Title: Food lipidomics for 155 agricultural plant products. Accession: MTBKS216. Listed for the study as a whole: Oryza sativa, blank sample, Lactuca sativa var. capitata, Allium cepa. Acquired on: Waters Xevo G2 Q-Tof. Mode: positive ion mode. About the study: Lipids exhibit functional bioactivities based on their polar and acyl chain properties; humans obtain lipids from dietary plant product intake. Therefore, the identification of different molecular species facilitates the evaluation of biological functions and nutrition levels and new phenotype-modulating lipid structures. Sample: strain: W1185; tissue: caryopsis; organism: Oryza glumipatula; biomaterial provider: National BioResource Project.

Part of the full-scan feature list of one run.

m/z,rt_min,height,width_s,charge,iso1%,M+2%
280.162,1.56,9.2e2,7,-,-,-
213.149,1.56,8.6e2,8,-,-,-
487.289,1.57,1.4e3,4,-,-,-
227.201,1.57,1.0e3,8,-,-,-
188.960,1.57,9.2e2,7,-,-,-
199.169,1.57,8.7e2,7,-,-,-
482.329,1.58,1.7e3,4,-,-,-
299.258,1.58,1.5e3,6,-,-,-
241.145,1.58,1.2e3,8,-,-,-
251.185,1.58,9.2e2,9,-,-,-
195.105,1.58,7.1e2,5,-,-,-
542.309,1.59,1.1e3,5,-,-,-
321.239,1.59,9.1e2,6,-,-,-
129.102,1.59,8.5e2,3,-,-,-
316.284,1.59,8.2e2,5,-,-,-
115.077,1.59,8.1e2,24,-,-,-
197.158,1.59,6.0e2,7,-,-,-
260.147,1.60,1.2e3,8,-,-,-
391.282,1.60,9.7e2,6,-,-,-
262.159,1.60,8.9e2,6,-,-,-
255.193,1.60,8.2e2,8,-,-,-
263.234,1.60,7.4e2,3,-,-,-
193.145,1.60,7.4e2,4,-,-,-
246.132,1.60,6.8e2,4,-,-,-
269.250,1.61,1.6e3,8,-,-,-
262.167,1.63,9.5e2,5,-,-,-
211.098,1.63,8.6e2,5,-,-,-
482.322,1.63,8.0e2,4,-,-,-
223.132,1.63,6.8e2,7,-,-,-
181.087,1.63,6.6e2,3,-,-,-
267.234,1.64,7.7e2,5,-,-,-
287.189,1.64,6.3e2,6,-,-,-
218.139,1.64,6.2e2,3,-,-,-
195.136,1.65,1.0e3,14,-,-,-
269.246,1.66,1.7e3,35,-,-,-
267.154,1.66,1.0e3,16,-,-,-
169.125,1.66,7.0e2,6,-,-,-
228.193,1.67,1.2e3,6,-,-,-
143.108,1.67,6.6e2,8,-,-,-
403.236,1.68,8.8e2,6,-,-,-
197.154,1.68,8.6e2,6,-,-,-
179.108,1.68,6.4e2,10,-,-,-
578.393,1.70,1.4e3,4,-,-,-
311.299,1.70,1.1e3,6,-,-,-
237.178,1.70,8.9e2,8,-,-,-
171.107,1.70,8.4e2,3,-,-,-
217.107,1.70,7.0e2,13,-,-,-
609.220,1.70,6.5e2,5,-,-,-
251.168,1.71,8.1e2,8,-,-,-
155.069,1.71,6.0e2,4,-,-,-
171.098,1.72,1.3e3,4,-,-,-
201.112,1.72,1.2e3,12,-,-,-
213.117,1.72,1.2e3,12,-,-,-
538.352,1.74,1.8e3,6,-,-,-
229.145,1.74,1.7e3,13,-,-,-
185.118,1.74,1.4e3,12,-,-,-
137.097,1.74,8.3e2,26,-,-,-
223.133,1.74,6.9e2,10,-,-,-
255.158,1.75,1.4e3,8,-,-,-
260.151,1.75,1.1e3,10,-,-,-
219.168,1.75,9.5e2,8,-,-,-
225.149,1.75,6.4e2,9,-,-,-
199.168,1.76,1.2e3,12,-,-,-
261.240,1.76,1.1e3,8,-,-,-
181.124,1.76,7.4e2,11,-,-,-
438.374,1.76,6.0e2,5,-,-,-
197.157,1.76,6.0e2,9,-,-,-
193.120,1.78,8.9e2,6,-,-,-
260.147,1.81,1.2e3,12,-,-,-
251.187,1.81,1.0e3,13,-,-,-
109.065,1.81,9.4e2,6,-,-,-
328.293,1.81,9.4e2,7,-,-,-
171.101,1.83,1.3e3,9,-,-,-
391.283,1.83,9.0e2,17,-,-,-
187.096,1.84,1.2e3,6,-,-,-
275.255,1.84,9.9e2,18,-,-,-
213.149,1.84,9.8e2,15,-,-,-
251.159,1.84,9.5e2,5,-,-,-
545.345,1.85,8.5e2,3,-,-,-
271.152,1.85,8.0e2,17,-,-,-
228.233,1.85,7.4e2,12,-,-,-
171.152,1.85,7.4e2,11,-,-,-
271.184,1.85,7.2e2,9,-,-,-
256.161,1.85,6.5e2,13,-,-,-
185.113,1.87,9.1e2,7,-,-,-
269.174,1.87,7.8e2,25,-,-,-
197.151,1.87,6.4e2,9,-,-,-
155.104,1.89,1.2e3,19,-,-,-
255.161,1.92,1.3e3,13,-,-,-
517.330,1.92,1.1e3,7,-,-,-
394.352,1.92,6.5e2,10,-,-,-
337.272,1.92,6.5e2,9,-,-,-
195.127,1.94,1.0e3,9,-,-,-
211.163,1.94,7.3e2,9,-,-,-
211.097,1.94,6.8e2,22,-,-,-
185.080,1.94,6.3e2,33,-,-,-
304.183,1.94,6.0e2,8,-,-,-
239.127,1.97,1.1e3,16,-,-,-
123.118,1.97,8.1e2,6,-,-,-
281.239,1.97,7.9e2,10,-,-,-
272.148,1.97,6.4e2,15,-,-,-
438.376,1.97,6.2e2,9,-,-,-
227.201,1.98,8.4e2,36,-,-,-
269.140,2.00,1.1e3,12,-,-,-
243.123,2.00,7.4e2,13,-,-,-
703.390,2.02,1.5e3,7,-,-,-
698.430,2.02,1.2e3,8,-,-,-
251.183,2.02,9.9e2,14,-,-,-
111.081,2.02,6.5e2,7,-,-,-
134.114,2.02,6.4e2,20,-,-,-
288.180,2.03,1.2e3,11,-,-,-
171.145,2.03,9.1e2,8,-,-,-
155.107,2.03,1.4e3,11,-,-,-
303.252,2.03,8.7e2,4,1,34,-
211.100,2.03,6.7e2,4,-,-,-
195.138,2.03,6.0e2,19,-,-,-
229.142,2.04,1.3e3,32,-,-,-
271.223,2.04,1.0e3,5,-,-,-
275.258,2.05,1.7e3,6,-,-,-
260.148,2.05,1.2e3,22,-,-,-
151.095,2.05,1.1e3,2,-,-,-
391.225,2.05,7.8e2,4,-,-,-
271.187,2.05,6.1e2,9,-,-,-
139.048,2.06,1.3e3,9,-,-,-
262.158,2.06,9.9e2,7,-,-,-
229.108,2.06,8.1e2,5,-,-,-
225.115,2.06,7.8e2,9,-,-,-
127.111,2.06,7.7e2,11,-,-,-
125.095,2.06,7.7e2,6,-,-,-
197.154,2.06,7.0e2,10,-,-,-
111.078,2.06,6.0e2,6,-,-,-
157.085,2.07,1.3e3,12,-,-,-
499.347,2.09,1.3e3,5,-,-,-
341.306,2.09,1.0e3,3,-,-,-
155.070,2.09,6.4e2,15,-,-,-
300.257,2.09,6.2e2,4,-,-,-
524.389,2.11,9.1e2,6,-,-,-
218.143,2.11,9.0e2,3,-,-,-
121.123,2.11,8.2e2,19,-,-,-
156.109,2.11,7.5e2,9,-,-,-
237.143,2.11,6.8e2,8,-,-,-
321.234,2.11,6.4e2,7,-,-,-
354.336,2.15,1.6e3,8,-,-,-
255.231,2.15,1.1e3,6,-,-,-
313.274,2.15,8.5e2,7,-,-,-
274.166,2.15,8.1e2,15,-,-,-
428.387,2.15,7.7e2,7,-,-,-
179.110,2.15,7.5e2,5,-,-,-
241.214,2.15,7.3e2,17,-,-,-
139.078,2.15,7.3e2,11,-,-,-
269.178,2.15,6.9e2,14,-,-,-
255.163,2.15,6.6e2,8,-,-,-
262.166,2.17,6.1e2,8,-,-,-
605.344,2.18,1.1e3,3,-,-,-
153.091,2.18,1.0e3,13,-,-,-
185.081,2.18,1.0e3,7,-,-,-
199.095,2.18,9.4e2,7,-,-,-
184.074,2.18,8.0e2,3,-,-,-
283.262,2.19,7.3e2,17,-,-,-
129.103,2.19,6.5e2,31,-,-,-
311.297,2.20,1.2e3,8,-,-,-
195.119,2.20,1.1e3,5,-,-,-
229.111,2.20,9.4e2,8,-,-,-
305.243,2.20,6.3e2,7,-,-,-
213.112,2.22,1.0e3,4,-,-,-
245.141,2.22,6.7e2,3,-,-,-
288.181,2.23,1.3e3,6,-,-,-
187.097,2.23,1.0e3,5,-,-,-
269.140,2.23,9.1e2,8,-,-,-
267.153,2.23,9.1e2,3,-,-,-
171.063,2.24,6.9e2,3,-,-,-
255.122,2.24,6.0e2,2,-,-,-
391.279,2.25,1.1e3,8,-,-,-
280.260,2.26,1.5e3,4,-,-,-
123.081,2.26,1.4e3,15,-,-,-
255.160,2.26,1.3e3,14,-,-,-
475.302,2.26,1.0e3,2,-,-,-
137.096,2.26,8.8e2,13,-,-,-
146.980,2.26,7.7e2,46,-,-,-
225.110,2.27,9.3e2,16,-,-,-
253.141,2.27,8.6e2,14,-,-,-
213.150,2.27,7.9e2,17,-,-,-
171.135,2.27,7.2e2,4,-,-,-
199.172,2.27,6.5e2,5,-,-,-
311.292,2.28,1.0e3,15,-,-,-
179.105,2.28,7.6e2,10,-,-,-
262.163,2.28,7.5e2,2,-,-,-
139.113,2.28,7.3e2,6,-,-,-
274.162,2.28,7.0e2,8,-,-,-
356.291,2.29,1.6e3,3,-,-,-
393.234,2.29,1.6e3,2,-,-,-
167.107,2.29,1.1e3,55,-,-,-
165.097,2.29,8.0e2,3,-,-,-
304.173,2.29,7.8e2,11,-,-,-
213.118,2.29,7.6e2,4,-,-,-
245.138,2.29,6.7e2,2,-,-,-
253.184,2.29,6.5e2,8,-,-,-
213.112,2.29,1.3e3,7,-,-,-
157.087,2.29,1.1e3,12,-,-,-
267.158,2.29,1.0e3,2,-,-,-
244.154,2.29,8.9e2,15,-,-,-
239.126,2.29,8.2e2,2,-,-,-
197.116,2.29,7.8e2,3,-,-,-
179.110,2.29,7.8e2,4,-,-,-
255.195,2.29,7.0e2,11,-,-,-
211.096,2.29,9.5e2,25,-,-,-
239.168,2.29,8.6e2,5,-,-,-
361.288,2.30,1.1e3,4,-,-,-
241.143,2.30,8.6e2,8,-,-,-
119.091,2.30,8.4e2,4,-,-,-
239.129,2.30,7.0e2,7,-,-,-
245.222,2.30,6.2e2,2,-,-,-
223.132,2.30,6.2e2,8,-,-,-
195.124,2.30,8.4e2,4,-,-,-
257.138,2.30,6.0e2,11,-,-,-
141.127,2.31,7.5e2,2,-,-,-
361.293,2.31,1.5e3,7,-,-,-
394.251,2.31,6.7e2,7,-,-,-
248.148,2.31,6.4e2,3,-,-,-
338.281,2.32,1.2e3,5,-,-,-
241.146,2.32,9.8e2,6,-,-,-
288.183,2.32,9.6e2,10,-,-,-
121.125,2.32,7.8e2,10,-,-,-
139.075,2.32,6.5e2,9,-,-,-
197.119,2.34,1.1e3,12,-,-,-
386.322,2.34,1.1e3,6,-,-,-
205.089,2.34,1.0e3,9,-,-,-
280.166,2.34,9.2e2,6,-,-,-
193.145,2.34,6.3e2,9,-,-,-
215.125,2.34,6.1e2,4,-,-,-
187.097,2.37,7.6e2,14,-,-,-
255.233,2.37,7.2e2,5,-,-,-
281.249,2.37,6.4e2,6,-,-,-
185.118,2.39,1.1e3,12,-,-,-
251.126,2.39,8.1e2,5,-,-,-
225.185,2.39,7.8e2,7,-,-,-
129.105,2.39,7.4e2,8,-,-,-
229.146,2.40,1.3e3,9,-,-,-
700.449,2.40,1.1e3,5,-,-,-
225.114,2.40,1.0e3,5,-,-,-
223.133,2.40,6.0e2,4,-,-,-
109.101,2.41,8.6e2,10,-,-,-
546.352,2.42,1.4e3,5,-,-,-
269.136,2.42,9.8e2,12,-,-,-
149.931,2.43,1.8e3,38,-,-,-
201.115,2.43,1.0e3,14,-,-,-
338.336,2.43,8.9e2,5,-,-,-
187.101,2.43,7.7e2,7,-,-,-
255.122,2.43,6.8e2,5,-,-,-
156.113,2.43,6.7e2,4,-,-,-
185.122,2.44,9.8e2,5,-,-,-
346.225,2.44,7.6e2,5,-,-,-
181.089,2.44,6.9e2,7,-,-,-
271.153,2.44,6.7e2,8,-,-,-
318.191,2.44,6.7e2,10,-,-,-
215.129,2.44,6.1e2,4,-,-,-
139.050,2.46,1.1e3,9,-,-,-
385.125,2.46,8.6e2,4,-,-,-
199.131,2.46,7.8e2,4,-,-,-
271.228,2.46,6.5e2,4,-,-,-
251.182,2.47,9.4e2,2,-,-,-
153.092,2.47,8.9e2,4,-,-,-
276.146,2.47,6.5e2,10,-,-,-
391.282,2.47,1.4e3,12,-,-,-
269.244,2.47,1.1e3,5,-,-,-
111.080,2.47,8.6e2,3,-,-,-
195.099,2.47,7.1e2,5,-,-,-
151.097,2.47,6.2e2,4,-,-,-
482.323,2.47,1.6e3,3,1,26,-
127.077,2.47,6.8e2,11,-,-,-
283.265,2.48,9.1e2,5,-,-,-
228.133,2.48,8.4e2,2,-,-,-
193.140,2.48,7.7e2,2,-,-,-
103.111,2.48,6.1e2,5,-,-,-
209.117,2.48,1.1e3,20,-,-,-
304.179,2.48,9.6e2,3,-,-,-
311.294,2.48,9.1e2,7,-,-,-
113.060,2.48,7.2e2,5,-,-,-
313.269,2.48,7.0e2,1,-,-,-
285.217,2.48,6.9e2,2,-,-,-
550.383,2.49,1.9e3,2,1,33,-
253.149,2.49,9.6e2,3,-,-,-
195.103,2.49,7.9e2,2,-,-,-
119.092,2.49,6.8e2,2,-,-,-
280.160,2.49,6.2e2,27,-,-,-
245.138,2.49,8.4e2,3,-,-,-
227.164,2.49,7.8e2,4,-,-,-
302.198,2.50,7.9e2,2,-,-,-
199.097,2.50,7.2e2,12,-,-,-
225.108,2.50,1.1e3,3,-,-,-
129.101,2.50,9.9e2,4,-,-,-
225.150,2.50,8.3e2,8,-,-,-
251.185,2.51,1.1e3,3,-,-,-
376.314,2.51,7.9e2,3,-,-,-
269.143,2.51,6.1e2,2,-,-,-
215.169,2.51,7.3e2,1,-,-,-
251.175,2.52,1.1e3,2,-,-,-
151.094,2.52,7.3e2,2,-,-,-
353.342,2.52,1.5e3,5,-,-,-
205.086,2.52,1.4e3,12,-,-,-
227.202,2.52,9.6e2,2,-,-,-
197.153,2.52,7.7e2,2,-,-,-
241.144,2.52,7.6e2,7,-,-,-
256.260,2.52,7.5e2,2,-,-,-
253.175,2.52,6.2e2,2,-,-,-
255.127,2.52,6.1e2,2,-,-,-
271.275,2.53,1.5e3,3,-,-,-
391.286,2.53,1.2e3,4,-,-,-
288.179,2.53,1.0e3,21,-,-,-
271.185,2.53,7.0e2,5,-,-,-
144.983,2.54,1.8e3,27,-,-,-
213.150,2.54,1.2e3,3,-,-,-
195.131,2.54,1.1e3,5,-,-,-
139.076,2.54,7.4e2,7,-,-,-
229.143,2.55,1.2e3,4,-,-,-
244.155,2.55,9.5e2,6,-,-,-
667.572,2.56,1.8e3,4,-,-,-
355.337,2.56,1.6e3,5,-,-,-
269.139,2.56,1.1e3,8,-,-,-
187.095,2.56,1.1e3,5,-,-,-
262.165,2.58,1.1e3,11,-,-,-
239.159,2.58,8.1e2,7,-,-,-
235.143,2.58,7.5e2,4,-,-,-
139.045,2.59,1.0e3,5,-,-,-
597.525,2.59,1.0e3,4,-,-,-
239.126,2.59,9.0e2,6,-,-,-
241.142,2.59,7.9e2,4,-,-,-
237.146,2.59,7.2e2,5,-,-,-
195.107,2.59,6.0e2,6,-,-,-
225.115,2.60,7.3e2,8,-,-,-
155.073,2.60,6.3e2,7,-,-,-
274.163,2.61,7.0e2,12,-,-,-
229.109,2.61,6.1e2,4,-,-,-
246.166,2.61,5.9e2,3,-,-,-
271.273,2.61,1.4e3,11,-,-,-
171.100,2.61,1.4e3,7,-,-,-
167.105,2.61,9.4e2,5,-,-,-
245.139,2.61,8.0e2,3,-,-,-
215.131,2.61,6.2e2,5,-,-,-
391.290,2.62,1.1e3,4,-,-,-
253.179,2.62,8.0e2,9,-,-,-
251.126,2.62,6.2e2,9,-,-,-
255.158,2.63,1.2e3,12,-,-,-
213.146,2.63,9.6e2,4,-,-,-
353.344,2.63,8.3e2,4,-,-,-
223.135,2.63,5.9e2,3,-,-,-
209.120,2.64,8.8e2,8,-,-,-
563.546,2.64,6.6e2,2,-,-,-
139.050,2.65,6.4e2,4,-,-,-
185.117,2.66,8.7e2,5,-,-,-
246.171,2.66,8.5e2,5,-,-,-
193.125,2.66,8.3e2,13,-,-,-
195.124,2.66,8.2e2,5,-,-,-
183.139,2.66,7.2e2,7,-,-,-
284.290,2.66,6.7e2,5,-,-,-
269.248,2.67,1.1e3,14,-,-,-
225.148,2.67,7.4e2,5,-,-,-
255.192,2.67,6.4e2,5,-,-,-
239.165,2.67,6.2e2,5,-,-,-
229.143,2.68,1.5e3,9,-,-,-
257.140,2.68,8.0e2,4,-,-,-
211.100,2.68,7.5e2,6,-,-,-
185.084,2.68,7.3e2,4,-,-,-
129.104,2.69,1.3e3,4,-,-,-
171.147,2.69,1.0e3,3,-,-,-
363.307,2.69,9.3e2,6,-,-,-
197.155,2.69,6.8e2,4,-,-,-
151.098,2.69,6.0e2,7,-,-,-
129.101,2.70,8.7e2,7,-,-,-
270.275,2.70,9.5e2,4,-,-,-
211.134,2.71,1.9e3,20,-,-,-
139.046,2.71,1.0e3,2,-,-,-
288.185,2.71,9.4e2,7,-,-,-
253.143,2.71,8.6e2,13,-,-,-
239.130,2.71,8.6e2,2,-,-,-
215.164,2.71,6.9e2,3,-,-,-
137.099,2.71,6.4e2,18,-,-,-
141.091,2.71,1.2e3,13,-,-,-
197.118,2.71,8.3e2,5,-,-,-
195.119,2.71,6.7e2,3,-,-,-
157.086,2.72,1.2e3,24,-,-,-
239.127,2.72,9.0e2,3,-,-,-
392.281,2.72,6.7e2,1,-,-,-
280.161,2.72,6.4e2,2,-,-,-
241.109,2.72,6.3e2,5,-,-,-
325.207,2.72,6.1e2,3,-,-,-
504.316,2.72,9.2e2,3,-,-,-
146.981,2.72,9.1e2,18,-,-,-
199.169,2.72,8.1e2,9,-,-,-
193.120,2.72,7.5e2,8,-,-,-
260.149,2.73,1.2e3,10,-,-,-
213.150,2.73,1.0e3,6,-,-,-
246.171,2.73,8.6e2,8,-,-,-
223.134,2.73,7.7e2,2,-,-,-
269.176,2.73,6.8e2,6,-,-,-
245.133,2.73,6.6e2,2,-,-,-
125.059,2.73,6.0e2,2,-,-,-
353.339,2.73,6.0e2,3,-,-,-
213.111,2.73,1.4e3,6,-,-,-
205.088,2.73,1.1e3,9,-,-,-
